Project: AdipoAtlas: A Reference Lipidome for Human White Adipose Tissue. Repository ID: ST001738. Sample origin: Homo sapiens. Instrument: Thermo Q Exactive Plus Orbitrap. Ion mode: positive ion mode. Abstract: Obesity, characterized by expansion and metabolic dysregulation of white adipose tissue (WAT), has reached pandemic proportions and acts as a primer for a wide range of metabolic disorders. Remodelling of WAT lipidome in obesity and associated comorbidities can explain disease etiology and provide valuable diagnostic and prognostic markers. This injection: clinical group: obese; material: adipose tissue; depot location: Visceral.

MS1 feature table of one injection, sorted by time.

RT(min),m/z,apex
38.79,144.982,1.9e7
38.79,164.013,2.9e6
38.81,141.000,7.6e6
38.81,100.076,4.0e6
38.81,149.023,3.2e6
38.82,158.027,2.6e7
38.82,105.954,2.3e6
38.83,214.085,2.1e6
38.86,214.084,2.3e6
38.87,103.956,5.1e6
38.87,145.017,2.3e6
38.89,158.027,2.6e7
38.91,145.017,2.7e6
38.92,100.076,4.0e6
38.94,144.982,1.8e7
38.95,164.013,2.4e6
38.96,158.027,2.6e7
38.99,214.084,2.3e6
39.01,158.027,2.6e7
39.01,149.023,3.4e6
39.02,100.076,3.9e6
39.02,164.013,2.2e6
39.02,199.189,2.2e6
39.04,141.000,8.3e6
39.04,214.095,2.6e6
39.06,158.027,2.7e7
39.07,216.085,1.5e7
39.08,144.982,2.0e7
39.08,105.954,2.5e6
39.09,158.027,2.6e7
39.13,100.076,4.3e6
39.13,164.013,2.3e6
39.14,145.017,2.5e6
39.14,214.084,2.4e6
39.14,141.000,7.9e6
39.17,164.013,2.5e6
39.20,226.952,4.2e6
39.20,105.954,2.3e6
39.21,144.982,2.0e7
39.21,103.956,5.0e6
39.23,164.013,2.5e6
39.24,149.023,3.5e6
39.25,141.000,7.9e6
39.25,145.017,2.3e6
39.27,100.076,4.0e6
39.28,158.027,2.7e7
39.31,164.013,2.7e6
39.32,144.982,2.0e7
39.33,214.084,2.4e6
39.33,144.982,1.9e7
39.35,105.954,2.5e6
39.36,158.027,2.6e7
39.37,149.023,3.4e6
39.39,141.000,8.0e6
39.39,103.956,5.2e6
39.40,105.954,2.4e6
39.41,159.011,2.1e6
39.42,100.076,4.2e6
39.44,214.084,2.3e6
39.46,164.013,2.6e6
39.46,145.017,2.5e6
39.47,103.132,8.2e6
39.48,226.952,4.0e6
39.48,105.954,2.3e6
39.53,144.982,1.8e7
39.53,149.023,3.2e6
39.55,100.076,3.7e6
39.56,158.027,2.5e7
39.56,159.011,2.0e6
39.57,149.023,3.3e6
39.58,105.954,2.2e6
39.59,164.013,3.2e6
39.60,159.011,2.6e6
39.61,100.076,4.1e6
39.61,145.017,2.5e6
39.62,105.954,2.2e6
39.66,105.954,2.3e6
39.67,158.027,2.6e7
39.67,141.000,7.9e6
39.68,149.023,3.5e6
39.69,226.952,4.0e6
39.69,100.076,4.0e6
39.69,214.084,2.4e6
39.72,144.982,1.5e7
39.72,216.085,1.5e7
39.72,141.000,8.1e6
39.73,105.954,2.4e6
39.74,149.023,3.5e6
39.77,158.027,2.7e7
39.78,145.017,2.1e6
39.78,164.013,2.4e6
39.80,158.027,2.6e7
39.80,103.956,5.7e6
39.80,226.952,3.8e6
39.82,149.023,3.3e6
39.82,145.017,2.1e6
39.85,226.951,4.2e6
39.86,158.027,2.6e7
39.86,100.076,3.8e6
39.88,177.055,2.3e6
39.89,149.023,3.3e6
39.89,214.084,2.3e6
39.91,105.954,2.4e6
39.91,158.027,2.6e7
39.91,100.076,4.1e6
39.93,215.089,2.4e6
39.94,145.017,2.5e6
39.95,164.013,2.5e6
39.96,141.000,8.4e6
39.97,100.076,4.0e6
40.01,105.954,2.4e6
40.03,158.027,2.6e7
40.06,214.084,2.6e6
40.07,158.027,2.7e7
40.07,141.000,8.5e6
40.07,100.076,4.0e6
40.08,105.954,2.6e6
40.09,226.952,4.1e6
40.09,214.084,2.4e6
40.15,159.011,2.3e6
40.16,100.076,4.1e6
40.17,158.027,2.5e7
40.17,164.013,2.5e6
40.19,103.132,8.3e6
40.20,103.956,5.5e6
40.20,149.023,3.5e6
40.20,214.085,2.2e6
40.21,100.076,3.8e6
40.22,141.001,7.7e6
40.25,100.076,4.2e6
40.26,146.980,9.6e6
40.26,103.956,5.1e6
40.28,164.013,2.7e6
40.28,145.017,2.7e6
40.30,144.982,2.1e7
40.31,103.956,5.0e6
40.31,105.954,2.6e6
40.32,226.952,4.1e6
40.33,141.001,7.4e6
40.36,103.956,5.0e6
40.36,100.076,4.0e6
40.36,141.001,8.0e6
40.39,145.017,2.5e6
40.41,214.084,2.2e6
40.41,199.189,1.9e6
40.42,144.982,2.1e7
40.42,103.956,5.6e6
40.43,105.954,2.5e6
40.43,214.084,2.1e6
40.47,164.013,2.7e6
40.47,118.087,2.0e6
40.48,149.023,3.5e6
40.49,141.000,8.0e6
40.49,103.956,5.4e6
40.49,145.017,2.3e6
40.50,158.027,2.6e7
40.50,100.076,4.3e6
40.50,214.095,2.4e6
40.51,214.084,2.1e6
40.53,103.956,5.6e6
40.54,144.982,2.1e7
40.55,125.986,2.1e6
40.55,100.076,4.2e6
40.57,145.017,2.3e6
40.57,214.085,2.1e6
40.61,141.001,7.5e6
40.61,159.011,1.9e6
40.62,145.017,2.3e6
40.64,226.952,4.2e6
40.65,158.027,2.5e7
40.65,103.956,5.6e6
40.66,141.001,8.0e6
40.66,214.084,2.2e6
40.67,159.011,1.9e6
40.68,149.023,3.5e6
40.69,103.956,5.4e6
40.72,159.030,1.9e6
40.73,103.956,5.3e6
40.74,144.982,2.0e7
40.74,149.023,3.3e6
40.76,125.986,2.1e6
40.78,159.011,2.2e6
40.79,145.017,2.5e6
40.81,144.982,1.9e7
40.82,226.952,4.3e6
40.82,105.954,2.5e6
40.82,216.096,2.0e6
40.83,103.956,5.2e6
40.83,100.076,3.9e6
40.87,103.956,5.4e6
40.87,145.017,2.5e6
40.87,159.011,2.0e6
40.89,214.085,2.1e6
40.91,226.952,4.1e6
40.92,158.027,2.5e7
40.93,103.132,8.8e6
40.93,103.956,5.4e6
40.93,100.076,3.8e6
40.93,159.011,2.1e6
40.95,145.017,2.5e6
40.96,105.954,2.4e6
40.98,214.084,2.2e6
40.99,141.000,8.0e6
40.99,149.023,3.5e6
41.01,100.076,3.9e6
41.01,199.189,2.0e6
41.03,103.956,5.6e6
41.05,105.954,2.6e6
41.06,144.982,2.2e7
41.07,158.027,2.7e7
41.07,144.982,2.1e7
41.07,146.980,1.0e7
41.07,141.000,8.3e6
41.07,214.084,2.3e6
41.08,103.956,5.7e6
41.09,100.076,3.8e6
41.16,226.952,4.1e6
41.17,100.076,3.7e6
41.17,214.095,2.2e6
41.19,214.085,2.4e6
41.19,164.013,3.1e6
41.21,149.023,3.5e6
41.22,158.027,2.8e7
41.23,141.000,8.2e6
41.23,214.084,2.2e6
41.24,212.074,2.4e6
41.25,164.013,3.0e6
41.25,159.011,2.3e6
41.28,144.982,2.1e7
41.28,214.084,2.5e6
41.29,158.027,2.6e7
41.29,141.000,7.9e6
41.31,100.076,4.0e6
41.36,100.076,3.8e6
41.37,164.013,2.8e6
41.38,158.027,2.8e7
41.38,141.000,8.0e6
41.39,149.023,3.4e6
41.40,100.076,3.9e6
41.43,141.000,7.7e6
41.44,149.023,3.5e6
41.44,214.084,2.3e6
41.47,149.023,3.5e6
41.48,144.982,2.1e7
41.48,164.013,2.7e6
41.50,103.956,5.6e6
41.53,105.954,2.4e6
41.54,214.095,2.2e6
41.55,105.954,2.7e6
41.56,214.085,2.5e6
41.57,146.980,1.0e7
41.58,158.027,2.6e7
41.58,100.076,3.9e6
41.59,103.956,5.9e6
41.61,158.027,2.6e7
41.61,226.952,4.1e6
41.61,159.011,2.0e6
41.68,199.189,2.1e6
41.69,144.982,2.2e7
41.69,146.980,1.0e7
41.69,103.132,8.5e6
41.70,141.001,7.9e6
41.70,103.956,5.7e6
41.70,214.084,2.4e6
41.71,105.954,2.7e6
41.72,144.982,2.2e7
41.72,141.000,7.5e6
41.77,164.013,3.3e6
41.77,159.011,2.4e6
41.78,226.952,4.0e6
41.79,149.023,3.5e6
41.81,100.076,4.1e6
41.82,141.001,7.9e6
41.83,158.027,2.5e7
41.83,103.956,5.7e6
41.83,214.084,2.4e6
41.84,144.982,2.1e7
41.85,159.011,2.1e6
41.87,145.017,2.5e6
41.89,164.013,2.9e6
41.91,103.956,5.6e6
41.92,158.027,2.6e7
41.92,144.982,2.2e7
41.92,105.954,2.8e6
41.93,103.132,8.9e6
41.96,103.956,5.5e6
41.97,158.027,2.6e7
41.97,149.023,3.4e6
41.97,214.084,2.3e6
41.99,141.000,8.0e6
42.00,158.027,2.5e7
42.00,214.084,2.6e6
42.02,145.017,2.4e6
42.02,214.095,2.3e6
42.02,159.030,1.9e6
42.03,100.076,4.0e6
42.04,105.954,2.6e6
42.05,158.027,2.6e7
42.06,226.952,4.4e6
42.07,149.023,3.3e6
42.08,141.000,7.1e6
42.08,164.013,2.8e6
42.08,199.189,2.1e6
42.12,103.956,5.8e6
42.13,144.982,2.2e7
42.13,214.085,2.1e6
42.13,125.986,2.0e6
42.14,164.013,3.0e6
42.16,105.954,2.6e6
42.18,100.076,4.1e6
42.20,158.027,2.7e7
42.20,141.000,8.4e6
42.21,103.956,5.9e6
42.21,100.076,3.9e6
42.21,149.023,3.3e6
42.21,214.084,2.4e6
42.22,105.954,2.7e6
42.22,217.089,1.9e6
42.23,146.980,1.0e7
42.23,226.952,4.2e6
42.26,164.013,2.7e6
42.27,159.011,2.1e6
42.29,149.023,3.6e6
42.29,214.095,2.1e6
42.30,103.956,6.0e6
42.31,100.076,3.9e6
42.33,145.017,2.5e6
42.34,103.132,7.9e6
42.34,164.013,2.9e6
42.34,159.011,2.2e6
42.36,141.000,7.9e6
42.36,103.956,5.9e6
42.38,149.023,3.4e6
42.39,105.954,2.8e6
42.40,144.982,2.2e7
42.40,164.013,3.0e6
42.40,159.011,2.5e6
42.41,158.027,2.4e7
42.44,100.076,4.4e6
42.45,144.982,2.2e7
42.45,103.956,5.6e6
42.46,158.027,2.8e7
42.46,214.085,1.9e6
42.47,100.076,4.0e6
42.49,214.085,2.4e6
42.50,141.000,8.0e6
42.50,103.956,6.2e6
42.52,164.013,3.3e6
42.56,159.011,2.1e6
42.57,103.956,6.0e6
42.58,100.076,4.0e6
42.58,149.023,3.5e6
42.58,105.954,2.7e6
42.59,214.084,2.5e6
42.60,144.982,2.1e7
42.60,159.011,2.1e6
42.62,226.952,4.4e6
42.63,103.132,8.6e6
42.68,158.027,2.6e7
42.69,226.952,3.6e6
42.71,159.011,2.7e6
42.72,105.954,2.6e6
42.72,214.085,2.2e6
42.75,226.952,4.1e6
42.76,145.017,2.6e6
42.78,164.013,2.5e6
42.79,144.982,2.1e7
42.79,100.076,3.9e6
42.80,406.329,3.5e6
42.80,214.084,2.1e6
42.84,105.954,2.7e6
42.88,105.954,2.8e6
42.91,100.076,4.1e6
42.91,149.023,3.4e6
42.91,214.095,2.0e6
42.92,145.017,2.6e6
42.93,214.084,2.2e6
42.97,105.954,2.7e6
42.97,103.956,6.3e6
42.98,144.982,2.3e7
42.98,164.013,3.2e6
43.02,158.027,2.6e7
43.02,105.954,2.8e6
43.04,226.952,4.2e6
43.05,141.001,8.1e6
43.07,103.956,6.0e6
43.08,100.076,4.0e6
43.08,145.017,2.3e6
43.09,146.980,1.1e7
43.09,159.011,2.2e6
43.12,145.017,2.4e6
43.13,158.027,2.5e7
43.15,214.095,2.3e6
43.16,226.952,4.2e6
43.17,214.084,2.3e6
43.18,141.001,7.9e6
43.18,149.023,3.6e6
43.19,105.954,2.7e6
43.20,159.011,2.0e6
43.21,164.013,3.1e6
